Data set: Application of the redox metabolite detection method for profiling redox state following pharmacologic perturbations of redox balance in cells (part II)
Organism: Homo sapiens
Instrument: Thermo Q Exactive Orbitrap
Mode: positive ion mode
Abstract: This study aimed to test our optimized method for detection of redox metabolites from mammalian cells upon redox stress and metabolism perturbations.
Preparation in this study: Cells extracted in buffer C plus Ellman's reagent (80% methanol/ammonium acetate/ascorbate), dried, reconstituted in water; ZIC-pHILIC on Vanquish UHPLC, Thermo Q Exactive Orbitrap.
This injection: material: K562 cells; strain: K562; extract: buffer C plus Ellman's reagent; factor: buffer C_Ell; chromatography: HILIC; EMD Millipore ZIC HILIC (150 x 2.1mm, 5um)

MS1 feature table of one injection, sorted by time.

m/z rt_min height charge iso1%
170.071 3.61 3.2e5 - -
146.027 3.61 2.9e5 - -
446.225 3.61 1.6e5 - -
610.182 3.61 1.3e5 - -
182.165 3.61 1.0e5 - -
85.028 3.61 9.4e4 - -
444.331 3.61 7.8e4 - -
532.014 3.65 8.1e5 - -
468.903 3.65 7.0e5 - -
118.122 3.65 6.0e5 - -
445.936 3.65 4.4e5 - -
894.848 3.65 3.3e5 - -
902.856 3.65 3.3e5 - -
478.000 3.65 2.6e5 - -
122.096 3.65 2.1e5 - -
896.846 3.65 1.6e5 - -
784.582 3.65 1.5e5 - -
83.060 3.65 1.5e5 - -
125.071 3.65 1.5e5 - -
300.201 3.65 9.0e4 - -
526.431 3.65 8.9e4 - -
718.537 3.65 8.1e4 - -
226.159 3.65 5.6e4 - -
151.061 3.68 1.1e6 - -
150.112 3.68 1.1e6 - -
312.129 3.68 5.1e5 - -
599.056 3.68 3.7e5 - -
473.980 3.68 3.6e5 - -
412.935 3.68 3.1e5 - -
163.133 3.68 1.9e5 - -
97.653 3.68 1.7e5 - -
97.651 3.68 1.7e5 - -
910.846 3.68 1.5e5 - -
339.344 3.68 1.4e5 - -
116.070 3.68 1.3e5 - -
357.087 3.68 1.3e5 - -
813.682 3.68 1.1e5 - -
664.461 3.68 1.1e5 - -
815.633 3.68 1.1e5 - -
180.088 3.68 1.0e5 - -
84.620 3.68 9.2e4 - -
97.102 3.68 9.1e4 - -
76.356 3.68 9.1e4 - -
122.060 3.68 8.8e4 - -
76.356 3.68 8.6e4 - -
242.113 3.68 8.5e4 - -
97.100 3.68 7.7e4 - -
467.909 3.72 5.9e5 - -
125.090 3.72 3.4e5 - -
533.017 3.72 1.9e5 - -
154.044 3.72 1.9e5 - -
877.914 3.72 1.5e5 - -
123.092 3.72 1.5e5 - -
664.016 3.72 1.3e5 - -
241.093 3.72 1.2e5 - -
692.556 3.72 1.2e5 - -
415.211 3.72 9.4e4 - -
502.040 3.75 5.2e5 - -
143.081 3.75 4.6e5 - -
190.107 3.75 4.5e5 - -
157.170 3.75 3.2e5 - -
868.884 3.75 2.0e5 - -
450.969 3.75 1.7e5 - -
176.070 3.75 1.1e5 - -
822.534 3.75 1.0e5 - -
254.159 3.75 1.0e5 - -
400.243 3.75 1.0e5 - -
74.060 3.75 8.4e4 - -
428.950 3.79 3.9e5 - -
876.919 3.79 2.7e5 - -
131.034 3.79 2.6e5 - -
199.027 3.79 2.5e5 - -
277.143 3.79 1.7e5 - -
532.384 3.79 1.6e5 - -
360.362 3.79 1.6e5 - -
209.102 3.79 1.5e5 - -
469.907 3.79 1.3e5 - -
199.071 3.79 1.2e5 - -
212.212 3.79 1.2e5 - -
444.698 3.79 7.9e4 - -
123.117 3.79 7.5e4 - -
449.968 3.83 9.2e5 - -
111.493 3.83 2.4e5 - -
440.267 3.83 1.8e5 - -
481.210 3.83 1.6e5 - -
630.047 3.83 1.6e5 - -
158.081 3.83 1.1e5 - -
141.138 3.83 9.8e4 - -
338.104 3.86 5.9e5 - -
104.070 3.86 4.0e5 - -
268.103 3.86 3.5e5 - -
735.571 3.86 2.1e5 - -
119.085 3.86 1.7e5 - -
205.085 3.86 1.1e5 - -
720.550 3.86 9.4e4 - -
460.268 3.86 8.9e4 - -
197.128 3.90 6.2e5 - -
214.091 3.90 3.5e5 - -
841.947 3.90 3.2e5 - -
409.183 3.90 2.7e5 - -
